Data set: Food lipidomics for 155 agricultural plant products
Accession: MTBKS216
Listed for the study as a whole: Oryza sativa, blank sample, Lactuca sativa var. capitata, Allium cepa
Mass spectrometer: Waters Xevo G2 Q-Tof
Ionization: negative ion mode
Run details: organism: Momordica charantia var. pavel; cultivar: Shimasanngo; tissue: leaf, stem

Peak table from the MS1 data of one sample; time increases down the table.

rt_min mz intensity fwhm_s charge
6.72 672.465 4.2e2 3 -
6.72 721.461 2.0e2 2 -
6.72 542.532 2.0e2 3 -
6.73 1417.914 2.6e2 3 -
6.73 783.689 5.3e2 2 -
6.73 800.555 2.5e2 3 -
6.73 989.762 2.1e2 2 -
6.74 110.037 2.1e2 2 -
6.75 322.722 2.5e2 2 -
6.75 101.936 2.5e2 5 -
6.76 299.204 4.2e2 5 -
6.76 754.431 2.7e2 1 -
6.76 144.922 2.2e2 2 -
6.76 200.859 2.2e2 2 -
6.76 1086.797 3.1e2 2 -
6.76 136.053 2.6e2 3 -
6.77 881.692 6.3e2 4 -
6.77 1417.884 3.0e2 1 -
6.77 182.862 2.0e2 2 -
6.77 148.051 2.2e2 3 -
6.77 869.689 4.9e2 4 -
6.77 952.518 3.5e2 2 -
6.78 1441.909 5.3e2 3 -
6.78 854.668 2.6e2 2 -
6.78 848.608 2.1e2 1 -
6.78 672.477 4.3e2 2 -
6.78 869.598 2.4e2 4 -
6.78 954.553 2.1e2 2 -
6.79 868.672 7.5e2 5 -
6.79 123.059 2.2e2 3 -
6.79 106.042 2.2e2 4 -
6.80 694.455 3.6e2 3 -
6.80 182.839 2.0e2 1 -
6.81 134.893 3.6e2 2 -
6.81 533.490 3.3e2 1 -
6.81 691.445 4.7e2 2 -
6.81 732.443 3.1e2 4 -
6.83 1443.945 7.2e2 2 -
6.83 903.689 5.5e2 4 1
6.83 1419.944 5.2e2 4 -
6.83 1441.934 3.8e2 3 1
6.83 199.806 3.8e2 9 -
6.83 693.454 6.0e2 3 -
6.83 144.881 3.5e2 4 -
6.83 754.707 3.3e2 2 -
6.83 148.047 2.3e2 2 -
6.84 670.457 6.1e2 5 -
6.84 136.049 4.0e2 3 -
6.84 696.474 2.5e2 3 -
6.84 842.590 2.3e2 2 -
6.84 160.841 1.9e2 3 -
6.84 694.469 3.8e2 3 -
6.84 320.714 3.0e2 1 -
6.84 951.522 2.8e2 3 -
6.84 322.717 2.8e2 7 -
6.85 1447.976 5.6e2 5 1
6.85 937.551 5.2e2 3 -
6.85 697.476 2.9e2 2 1
6.85 771.699 2.9e2 3 -
6.86 180.839 7.4e2 5 -
6.86 559.435 3.6e2 5 -
6.86 672.469 3.3e2 3 -
6.86 938.541 3.0e2 3 1
6.87 754.696 2.8e2 6 -
6.89 695.474 7.8e2 4 1
6.89 195.811 7.7e2 16 -
6.89 691.430 6.3e2 4 -
6.89 1421.957 2.3e2 4 -
6.90 672.488 4.2e2 4 -
6.90 642.333 2.1e2 3 -
6.91 870.617 4.2e2 4 -
6.91 871.636 2.3e2 5 -
6.91 697.493 2.3e2 4 -
6.91 756.448 3.0e2 1 -
6.91 757.691 2.5e2 3 -
6.92 784.691 3.0e2 3 -
6.92 881.679 5.2e2 3 1
6.92 796.709 3.0e2 2 -
6.93 766.698 7.3e2 4 1
6.93 694.456 4.8e2 2 -
6.93 142.886 3.8e2 3 -
6.93 1442.919 2.2e2 3 -
6.93 754.439 2.1e2 2 -
6.93 756.653 6.1e2 2 -
6.93 106.040 3.2e2 3 -
6.93 159.977 3.1e2 1 -
6.93 800.551 2.4e2 5 -
6.94 691.434 7.3e2 2 -
6.94 868.623 6.7e2 2 -
6.94 783.691 4.6e2 5 -
6.94 1419.921 3.7e2 1 -
6.94 845.711 6.7e2 4 1
6.94 219.844 4.2e2 2 -
6.94 840.584 3.0e2 3 -
6.94 939.567 2.0e2 2 -
6.95 1445.956 7.8e2 5 -
6.95 671.473 7.3e2 5 1
6.95 670.464 3.8e2 6 -
6.95 144.878 3.0e2 2 -
6.96 101.932 2.8e2 3 -
6.96 938.536 2.7e2 4 -
6.96 696.466 2.2e2 2 -
6.97 694.455 3.5e2 2 -
6.98 195.814 4.4e2 3 -
6.98 123.055 3.8e2 1 -
6.98 895.701 3.0e2 3 -
6.98 255.823 3.0e2 2 -
6.98 939.546 2.2e2 2 -
6.98 1059.813 5.0e2 3 1
6.99 159.974 4.9e2 2 -
6.99 1444.934 5.8e2 1 -
6.99 699.508 2.4e2 1 -
6.99 691.440 5.6e2 2 -
6.99 870.623 2.3e2 3 -
7.00 199.805 4.9e2 9 -
7.00 1395.948 3.4e2 2 -
7.00 734.468 2.9e2 3 -
7.01 1443.941 4.1e2 4 -
7.01 115.922 3.2e2 2 -
7.01 1446.966 6.6e2 5 -
7.01 672.481 5.2e2 2 -
7.01 142.883 2.8e2 5 -
7.01 101.933 2.1e2 1 -
7.01 1421.964 4.1e2 4 1
7.01 322.713 2.8e2 5 -
7.02 320.717 2.5e2 3 -
7.02 1419.949 2.2e2 3 -
7.02 299.201 5.2e2 17 -
7.02 124.051 2.7e2 3 -
7.03 869.626 4.7e2 1 -
7.03 144.883 2.8e2 1 -
7.03 894.713 2.5e2 2 -
7.03 1419.916 3.5e2 2 -
7.04 1445.964 7.0e2 7 -
7.04 694.456 4.6e2 3 -
7.04 577.567 2.4e2 3 -
7.04 1447.968 5.5e2 3 1
7.05 699.506 2.5e2 2 -
7.05 107.025 2.3e2 3 -
7.05 1396.942 2.0e2 2 1
7.06 122.036 3.8e2 1 -
7.06 691.439 5.5e2 3 -
7.06 106.040 2.4e2 3 -
7.06 116.928 2.0e2 4 -
7.07 1444.953 4.4e2 2 -
7.07 1422.977 2.8e2 2 -
7.07 195.806 7.8e2 2 -
7.07 219.842 4.6e2 3 -
7.07 144.881 3.5e2 3 -
7.07 697.484 3.5e2 6 -
7.07 939.733 3.2e2 4 -
7.07 320.720 2.0e2 2 -
7.08 137.034 2.0e2 3 -
7.09 882.691 3.3e2 2 -
7.09 573.540 4.2e2 3 -
7.09 800.551 2.6e2 4 -
7.09 123.051 2.0e2 1 -
7.09 1447.981 7.0e2 7 1
7.09 938.544 5.3e2 3 -
7.09 768.725 2.6e2 2 -
7.09 951.520 2.4e2 3 -
7.09 121.040 2.4e2 2 -
7.09 255.826 2.1e2 2 -
7.10 670.467 4.6e2 2 -
7.10 134.035 2.6e2 3 -
7.11 159.976 3.2e2 3 -
7.11 219.847 3.1e2 4 -
7.11 1422.958 2.9e2 1 -
7.11 485.274 2.3e2 2 -
7.12 494.502 3.4e2 3 -
7.12 101.934 2.7e2 2 -
7.12 136.052 2.6e2 10 -
7.12 127.051 2.6e2 2 -
7.12 124.055 2.5e2 2 -
7.12 694.449 3.7e2 3 -
7.13 952.528 3.2e2 2 -
7.13 1421.961 3.1e2 4 -
7.13 1443.948 2.6e2 2 -
7.13 1450.011 2.2e2 3 -
7.13 672.469 4.5e2 6 -
7.14 493.504 6.9e2 4 -
7.14 954.533 6.6e2 2 -
7.14 680.568 4.1e2 2 -
7.14 146.967 2.5e2 5 -
7.14 794.631 5.0e2 6 -
7.14 106.036 2.7e2 2 -
7.15 937.548 5.6e2 3 -
7.15 144.880 3.7e2 2 -
7.15 681.571 3.6e2 2 -
7.15 840.577 2.4e2 3 -
7.15 142.044 2.0e2 3 -
7.16 868.620 4.0e2 8 -
7.16 150.067 2.5e2 2 -
7.17 219.850 4.6e2 2 -
7.17 938.549 3.6e2 5 -
7.17 159.979 3.6e2 2 -
7.17 142.887 2.0e2 2 -
7.18 796.639 2.8e2 3 -
7.18 142.884 2.3e2 5 -
7.19 691.442 6.0e2 3 -
